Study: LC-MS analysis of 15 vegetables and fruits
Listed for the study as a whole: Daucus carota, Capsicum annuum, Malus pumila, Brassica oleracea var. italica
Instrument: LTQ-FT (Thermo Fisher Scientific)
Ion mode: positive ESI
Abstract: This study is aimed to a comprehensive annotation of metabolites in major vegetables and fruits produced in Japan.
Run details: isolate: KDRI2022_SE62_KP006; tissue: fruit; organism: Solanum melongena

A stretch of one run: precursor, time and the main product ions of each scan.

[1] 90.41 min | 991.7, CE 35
419.2(1%)
478.4(36%)
479.4(6%)
496.3(100%)
497.4(15%)
510.4(9%)
511.4(2%)
599.2(10%)
600.2(1%)
932.5(2%)

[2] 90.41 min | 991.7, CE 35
478.4(39%)
479.4(32%)
480.5(4%)
496.3(95%)
497.3(100%)
498.3(9%)
510.3(5%)
511.4(8%)
599.4(9%)
600.3(11%)

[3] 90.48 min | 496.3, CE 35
184.0(35%)
478.4(100%)

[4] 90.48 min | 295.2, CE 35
179.1(5%)
277.1(100%)

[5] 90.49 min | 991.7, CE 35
478.3(33%)
479.4(36%)
480.4(3%)
496.3(100%)
497.3(85%)
498.3(10%)
510.4(8%)
511.5(7%)
599.3(8%)
600.3(10%)

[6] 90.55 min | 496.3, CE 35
184.0(32%)
478.4(100%)

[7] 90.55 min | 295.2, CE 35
179.1(5%)
277.1(100%)

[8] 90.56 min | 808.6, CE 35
313.3(7%)
419.3(12%)
437.3(1%)
478.4(2%)
496.3(100%)
790.5(1%)

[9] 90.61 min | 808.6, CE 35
313.3(7%)
419.3(14%)
437.3(2%)
478.5(1%)
496.4(100%)
790.6(2%)

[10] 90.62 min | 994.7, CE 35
478.4(21%)
479.4(38%)
480.4(38%)
481.4(12%)
496.3(55%)
497.3(100%)
498.3(79%)
499.3(31%)
600.2(8%)
601.3(9%)

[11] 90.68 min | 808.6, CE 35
313.2(8%)
419.3(16%)
437.2(2%)
478.4(2%)
496.4(100%)
790.5(1%)

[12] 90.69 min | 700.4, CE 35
285.3(13%)
318.4(12%)
341.4(26%)
357.3(10%)
359.1(100%)
520.5(12%)
640.5(12%)
681.8(23%)
682.5(63%)
684.1(9%)

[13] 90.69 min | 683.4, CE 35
235.1(21%)
311.3(19%)
351.1(22%)
478.3(48%)
568.1(26%)
601.4(25%)
650.5(22%)
664.6(77%)
665.6(100%)
667.2(37%)

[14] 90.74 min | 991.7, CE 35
419.3(1%)
478.4(36%)
496.3(100%)
510.4(7%)
599.2(8%)
932.8(1%)

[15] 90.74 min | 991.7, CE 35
419.2(2%)
478.3(37%)
479.5(5%)
496.3(100%)
497.4(15%)
510.4(7%)
511.5(1%)
599.2(10%)
600.3(2%)
932.5(2%)

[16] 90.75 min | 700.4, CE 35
341.4(28%)
359.1(100%)
462.3(6%)
476.0(6%)
520.5(11%)
664.9(9%)
681.4(15%)
682.1(11%)
682.8(15%)
683.9(8%)

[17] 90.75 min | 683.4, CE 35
232.2(25%)
294.3(40%)
463.4(22%)
542.6(65%)
601.8(32%)
619.7(32%)
622.1(43%)
664.7(100%)
665.5(63%)
666.6(56%)

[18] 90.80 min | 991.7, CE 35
419.2(2%)
478.3(36%)
496.3(100%)
510.3(10%)
599.2(9%)

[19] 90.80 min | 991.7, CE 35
478.4(34%)
479.3(6%)
496.3(100%)
497.3(18%)
510.4(7%)
511.3(1%)
599.2(11%)
600.3(1%)
932.5(2%)

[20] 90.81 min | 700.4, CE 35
341.4(42%)
359.0(100%)
377.0(5%)
520.8(17%)
654.9(5%)
665.2(19%)
668.7(5%)
682.0(14%)
682.7(17%)
683.4(6%)

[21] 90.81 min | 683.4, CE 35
294.2(16%)
332.1(17%)
373.1(19%)
407.2(19%)
509.6(16%)
546.9(18%)
565.5(30%)
665.0(100%)
666.4(17%)
667.4(21%)

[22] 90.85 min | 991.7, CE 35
419.3(1%)
478.3(36%)
496.3(100%)
510.3(5%)
599.3(7%)
932.5(3%)

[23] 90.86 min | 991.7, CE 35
419.1(1%)
478.4(37%)
479.3(7%)
496.3(100%)
497.3(23%)
510.4(7%)
511.4(3%)
599.2(10%)
600.3(3%)
932.5(2%)

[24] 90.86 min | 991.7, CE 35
478.4(32%)
479.3(37%)
480.4(5%)
496.3(100%)
497.3(99%)
498.4(14%)
510.3(7%)
511.3(7%)
599.2(8%)
600.3(13%)

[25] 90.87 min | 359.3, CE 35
251.3(3%)
265.2(2%)
267.0(1%)
341.3(100%)

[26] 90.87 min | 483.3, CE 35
171.1(4%)
203.1(4%)
241.2(4%)
277.2(5%)
295.3(100%)
339.4(4%)
347.4(3%)
420.3(4%)
465.3(45%)
466.3(7%)

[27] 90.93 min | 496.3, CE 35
184.0(32%)
478.3(100%)

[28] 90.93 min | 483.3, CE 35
277.1(13%)
293.5(4%)
295.2(100%)
373.1(2%)
429.1(2%)
447.1(7%)
451.5(1%)
459.2(1%)
465.1(41%)
466.2(3%)

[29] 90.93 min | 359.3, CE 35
251.5(3%)
267.4(3%)
269.0(3%)
296.1(1%)
328.6(1%)
329.8(3%)
332.6(1%)
341.3(100%)
342.4(1%)
344.3(6%)

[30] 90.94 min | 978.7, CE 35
476.6(22%)
618.6(22%)
646.6(49%)
662.8(26%)
680.5(31%)
823.8(41%)
862.5(48%)
893.5(56%)
934.7(90%)
935.8(100%)

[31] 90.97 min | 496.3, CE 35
184.0(34%)
478.4(100%)

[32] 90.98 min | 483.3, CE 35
249.1(14%)
277.1(18%)
295.2(100%)
313.1(7%)
399.3(4%)
437.1(6%)
447.4(6%)
464.7(12%)
465.3(47%)
466.3(7%)

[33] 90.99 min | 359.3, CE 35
123.0(1%)
135.1(2%)
251.3(8%)
254.2(1%)
265.3(2%)
327.4(1%)
331.2(2%)
332.2(1%)
341.3(100%)
344.3(4%)

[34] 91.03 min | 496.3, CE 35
184.1(34%)
478.4(100%)

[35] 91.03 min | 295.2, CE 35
277.1(100%)

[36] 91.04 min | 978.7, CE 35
491.2(76%)
565.0(69%)
622.4(55%)
637.5(64%)
683.9(74%)
785.7(63%)
837.5(83%)
919.8(58%)
934.5(96%)
960.5(100%)

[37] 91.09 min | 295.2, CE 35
278.1(100%)

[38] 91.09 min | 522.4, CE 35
184.0(100%)
258.1(1%)
504.4(60%)

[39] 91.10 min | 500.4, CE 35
171.0(3%)
186.0(6%)
277.1(4%)
295.2(38%)
419.3(4%)
451.3(7%)
465.2(8%)
480.6(6%)
482.3(71%)
483.1(100%)

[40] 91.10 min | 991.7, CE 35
478.3(32%)
479.4(29%)
480.4(9%)
496.3(87%)
497.3(100%)
498.4(23%)
510.3(4%)
511.3(9%)
599.3(6%)
600.3(11%)

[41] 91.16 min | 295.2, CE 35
278.1(100%)

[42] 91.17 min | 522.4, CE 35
184.0(100%)
504.4(58%)

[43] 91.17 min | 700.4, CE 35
249.0(8%)
341.3(42%)
359.1(100%)
431.3(6%)
520.4(13%)
550.9(5%)
665.3(22%)
681.6(26%)
682.4(29%)
683.1(6%)

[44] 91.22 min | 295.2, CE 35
278.2(100%)

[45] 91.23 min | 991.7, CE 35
419.3(2%)
478.3(41%)
496.3(100%)
510.3(7%)
599.3(9%)
932.5(2%)

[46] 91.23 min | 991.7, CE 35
478.4(40%)
479.3(10%)
496.3(100%)
497.3(19%)
510.5(6%)
511.5(2%)
599.3(9%)
600.4(2%)
932.5(1%)
933.5(2%)

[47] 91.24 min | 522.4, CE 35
184.0(100%)
504.4(66%)

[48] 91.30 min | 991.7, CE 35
419.2(1%)
478.4(38%)
496.3(100%)
510.5(8%)
599.3(10%)
932.6(2%)

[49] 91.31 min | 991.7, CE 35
478.3(34%)
479.4(11%)
496.3(100%)
497.4(26%)
510.3(8%)
511.4(4%)
599.2(10%)
600.2(2%)
932.4(1%)
933.6(1%)

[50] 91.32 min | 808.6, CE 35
313.3(9%)
419.3(15%)
437.3(2%)
478.4(2%)
496.4(100%)
790.6(2%)

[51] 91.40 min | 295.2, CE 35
171.0(1%)
277.1(100%)

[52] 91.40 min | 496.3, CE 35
184.0(34%)
478.4(100%)

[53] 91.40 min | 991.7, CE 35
313.4(1%)
478.4(40%)
496.3(100%)
510.3(6%)
599.3(10%)
932.4(4%)

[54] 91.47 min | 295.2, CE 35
277.1(100%)

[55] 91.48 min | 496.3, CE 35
184.0(36%)
478.4(100%)

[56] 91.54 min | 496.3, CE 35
184.0(36%)
478.3(100%)

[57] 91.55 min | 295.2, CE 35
277.1(100%)

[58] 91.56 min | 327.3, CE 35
128.9(3%)
142.9(3%)
213.1(3%)
227.1(4%)
249.2(8%)
277.2(7%)
281.1(3%)
291.2(3%)
295.2(40%)
309.2(100%)

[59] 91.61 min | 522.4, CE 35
184.0(100%)
504.4(58%)

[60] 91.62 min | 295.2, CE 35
278.1(100%)

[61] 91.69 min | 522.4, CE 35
184.0(100%)
504.5(68%)

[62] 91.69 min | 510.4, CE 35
291.2(18%)
376.1(14%)
401.2(16%)
410.4(9%)
450.6(19%)
452.6(28%)
454.6(15%)
466.8(18%)
479.3(17%)
492.4(100%)

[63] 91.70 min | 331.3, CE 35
313.2(100%)

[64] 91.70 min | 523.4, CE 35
184.0(100%)
185.0(23%)
491.3(1%)
496.4(1%)
505.4(83%)

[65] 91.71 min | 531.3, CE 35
277.3(23%)
358.3(18%)
383.0(25%)
417.5(24%)
452.9(18%)
456.8(57%)
467.4(18%)
471.3(28%)
512.5(18%)
513.3(100%)

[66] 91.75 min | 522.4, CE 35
184.1(100%)
504.4(61%)

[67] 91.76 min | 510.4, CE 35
177.3(17%)
272.2(16%)
331.0(17%)
380.4(16%)
394.2(19%)
401.2(57%)
421.3(20%)
492.4(100%)
495.0(16%)
510.5(14%)

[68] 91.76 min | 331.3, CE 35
275.2(2%)
313.3(100%)

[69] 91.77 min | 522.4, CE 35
184.0(100%)
185.0(23%)
478.4(2%)
491.3(2%)
496.5(3%)
504.5(8%)
505.5(78%)

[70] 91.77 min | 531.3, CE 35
282.6(24%)
323.3(23%)
342.0(32%)
349.2(16%)
433.5(18%)
473.4(15%)
487.8(19%)
511.9(19%)
512.7(45%)
513.6(100%)

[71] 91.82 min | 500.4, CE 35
192.8(11%)
211.0(13%)
293.5(14%)
451.3(32%)
459.1(22%)
468.5(19%)
472.1(13%)
477.4(38%)
482.3(100%)
483.1(87%)

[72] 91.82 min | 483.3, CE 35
213.4(16%)
223.0(17%)
237.0(36%)
295.2(30%)
348.4(14%)
351.2(17%)
365.2(18%)
422.7(22%)
439.4(43%)
465.3(100%)

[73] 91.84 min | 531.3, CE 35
249.3(22%)
293.3(25%)
344.2(15%)
395.3(11%)
477.4(11%)
478.2(9%)
485.7(21%)
496.3(14%)
512.7(41%)
514.0(100%)

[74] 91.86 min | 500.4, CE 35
276.4(12%)
295.1(17%)
307.3(13%)
317.9(14%)
353.4(12%)
423.0(20%)
451.3(23%)
467.7(13%)
482.5(100%)
483.4(46%)

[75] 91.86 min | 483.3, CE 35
189.0(15%)
260.4(12%)
295.1(48%)
333.1(23%)
348.4(15%)
442.0(33%)
460.8(27%)
464.5(27%)
465.3(100%)
466.3(12%)

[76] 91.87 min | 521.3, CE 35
183.9(100%)
227.2(22%)
267.2(21%)
270.4(26%)
296.2(25%)
333.2(69%)
345.1(21%)
459.2(20%)
502.1(54%)
503.5(90%)

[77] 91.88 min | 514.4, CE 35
184.9(1%)
277.2(15%)
295.3(100%)
447.1(1%)
464.9(2%)
465.6(1%)
482.8(10%)
496.5(3%)

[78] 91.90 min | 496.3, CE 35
184.0(39%)
478.4(100%)

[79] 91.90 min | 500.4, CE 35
277.5(23%)
320.0(10%)
323.2(14%)
419.6(11%)
437.3(12%)
454.5(10%)
464.0(13%)
464.9(16%)
482.6(100%)
483.4(33%)

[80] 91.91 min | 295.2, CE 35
277.1(100%)

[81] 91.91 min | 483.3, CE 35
195.0(16%)
227.1(18%)
295.3(100%)
391.3(15%)
395.5(20%)
441.9(17%)
448.6(15%)
451.5(19%)
465.3(70%)
466.3(15%)

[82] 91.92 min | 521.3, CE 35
184.0(67%)
185.1(29%)
252.5(15%)
270.4(29%)
293.6(18%)
333.3(63%)
439.4(21%)
461.5(34%)
502.4(100%)
503.4(91%)

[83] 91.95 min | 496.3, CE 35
184.1(38%)
478.3(100%)

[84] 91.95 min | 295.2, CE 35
277.1(100%)

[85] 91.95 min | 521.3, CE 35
184.1(45%)
270.3(27%)
293.4(14%)
296.3(20%)
298.9(17%)
333.2(100%)
489.6(15%)
492.9(13%)
502.5(81%)
503.5(78%)

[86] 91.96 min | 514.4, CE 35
277.1(21%)
295.2(100%)
447.3(1%)
464.9(3%)
465.5(1%)
482.9(11%)
496.2(1%)

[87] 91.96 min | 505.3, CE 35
211.0(9%)
317.1(100%)
318.2(4%)
335.1(3%)
487.3(9%)

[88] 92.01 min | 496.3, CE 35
184.0(37%)
478.3(100%)

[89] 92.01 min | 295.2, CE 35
277.2(100%)

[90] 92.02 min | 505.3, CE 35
211.1(12%)
317.2(100%)
318.2(5%)
335.3(3%)
487.3(11%)
488.2(2%)

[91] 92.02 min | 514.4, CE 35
277.2(15%)
295.2(100%)
447.3(2%)
465.2(5%)
482.4(2%)
483.0(6%)

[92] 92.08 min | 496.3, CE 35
184.1(43%)
185.0(7%)
327.3(9%)
478.5(26%)
479.4(100%)

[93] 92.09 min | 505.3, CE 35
211.0(11%)
317.2(100%)
318.3(4%)
333.3(2%)
335.2(4%)
461.3(1%)
487.3(11%)
488.3(2%)

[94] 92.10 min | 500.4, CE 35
301.2(19%)
329.4(14%)
339.3(21%)
347.4(20%)
373.3(13%)
403.4(54%)
405.3(13%)
469.2(14%)
483.3(100%)
484.0(23%)

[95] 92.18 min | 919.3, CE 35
303.0(67%)
465.1(21%)
611.2(1%)
757.0(100%)
773.1(1%)

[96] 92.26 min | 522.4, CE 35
183.9(100%)
184.8(1%)
351.1(1%)
476.6(1%)
504.4(91%)
505.4(1%)

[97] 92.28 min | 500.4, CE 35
294.9(23%)
328.2(12%)
367.7(15%)
386.5(14%)
397.3(30%)
433.2(32%)
451.2(100%)
458.9(13%)
482.3(75%)
483.3(41%)

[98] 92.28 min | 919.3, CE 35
303.0(70%)
465.1(21%)
595.0(1%)
611.1(1%)
627.1(3%)
757.1(100%)
900.3(1%)

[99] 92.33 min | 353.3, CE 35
197.0(1%)
279.0(1%)
312.3(1%)
317.2(22%)
335.2(100%)
336.3(4%)

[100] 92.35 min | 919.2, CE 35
303.0(77%)
355.4(1%)
447.1(1%)
465.1(24%)
627.0(2%)
757.0(100%)
757.7(1%)
900.6(2%)
